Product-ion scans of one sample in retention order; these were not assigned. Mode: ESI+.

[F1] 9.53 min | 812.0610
mass;rel. int.
87.0462;88
101.1031;14
115.0770;25
117.0935;38
138.1784;15
145.0856;39
175.1337;15
203.1288;100
233.1748;26
258.1677;24
261.1705;15
287.1907;17
291.2193;17
475.2901;18
534.3318;15
591.3735;17
791.5446;18
808.4973;16

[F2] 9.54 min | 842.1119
mass;rel. int.
87.0477;25
87.0625;33
117.0916;51
157.1223;35
173.0905;27
175.1349;100
186.1259;92
212.1394;25
215.1437;25
233.1769;61
313.2017;28
382.9004;33
389.2578;43
432.8526;23
472.6674;23
505.1501;27
603.4066;35
656.5224;23

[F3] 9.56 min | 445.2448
mass;rel. int.
107.9698;19
140.9757;9
162.9927;8
176.1112;9
182.8971;10
184.8936;14
200.0125;9
268.8402;10
286.1169;9
301.1722;11
327.1847;11
341.1951;15
399.2374;14
401.2656;8
443.1551;9
443.2733;9
443.3395;9
445.2444;100

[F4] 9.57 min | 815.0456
mass;rel. int.
87.0460;57
117.0925;11
157.1281;12
166.1242;13
200.1249;23
201.1273;12
203.1339;25
244.1700;12
255.1566;19
256.8456;11
258.1630;19
417.2408;20
458.2828;11
593.3938;11
612.4199;11
733.4837;11
763.5118;11
815.0486;100

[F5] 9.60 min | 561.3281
mass;rel. int.
107.9657;20
128.0700;12
177.0700;11
185.8852;13
263.1406;11
264.1250;12
265.1437;11
284.8159;18
300.8065;13
310.3087;16
315.0519;12
411.2640;12
494.5941;12
515.3237;31
559.3158;12
559.3843;100
559.5187;25
561.3306;98

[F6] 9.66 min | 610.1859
mass;rel. int.
149.0443;22
167.0564;30
221.0829;57
239.0956;96
240.0975;21
285.0113;74
286.0126;21
287.0094;17
299.0598;89
300.0643;17
344.9697;19
355.0698;100
356.0710;47
357.0641;29
373.0834;16
401.9877;17
415.0354;31
418.9989;28

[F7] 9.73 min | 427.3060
mass;rel. int.
82.9483;9
83.9670;8
147.0561;9
175.1497;8
184.9921;8
185.8881;9
189.0563;8
198.9263;9
213.1134;8
259.1671;11
261.0394;9
284.8240;8
287.8345;9
337.7651;8
361.2419;11
381.2529;8
425.2830;10
427.3072;100

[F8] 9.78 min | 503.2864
mass;rel. int.
89.0623;10
107.9720;10
174.1305;12
177.0677;10
184.8896;11
206.8684;10
206.8998;9
216.1276;12
269.9564;12
306.8290;11
307.0798;13
342.7705;10
348.9852;10
457.2818;27
458.2824;21
501.3870;17
501.5335;11
503.2861;100

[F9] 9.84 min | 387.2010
mass;rel. int.
82.9481;11
133.0852;11
138.9066;10
162.0168;11
193.1283;10
216.9432;10
238.9390;11
245.0744;9
269.0452;9
283.1476;15
284.1293;10
312.1895;9
322.2230;9
340.1725;10
341.1952;42
343.2004;10
385.2556;23
387.2014;100

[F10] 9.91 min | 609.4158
mass;rel. int.
87.1009;23
140.9086;23
177.1184;24
184.8963;40
196.8609;29
207.9692;23
208.8886;24
218.9202;24
226.9473;35
255.1552;23
314.1970;22
331.2114;35
351.2258;22
413.3025;22
487.3107;28
505.3481;32
533.3217;22
609.4134;100

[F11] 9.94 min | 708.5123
mass;rel. int.
90.9759;12
206.8974;8
216.9231;11
246.1136;8
439.2087;34
440.1998;10
495.2673;89
496.2686;19
551.3292;100
552.3320;46
553.3488;8
607.3915;92
608.3922;48
609.3990;12
663.4522;76
664.4556;51
699.9951;8
706.1511;10

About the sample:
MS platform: maxis
Study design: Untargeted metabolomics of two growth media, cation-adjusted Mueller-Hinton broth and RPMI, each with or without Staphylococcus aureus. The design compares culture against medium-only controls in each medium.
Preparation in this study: Untargeted reversed-phase C18 HRLC-MS/MS on a Bruker maxis instrument.
Medium: CA-MHB
Run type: medium control
Dataset: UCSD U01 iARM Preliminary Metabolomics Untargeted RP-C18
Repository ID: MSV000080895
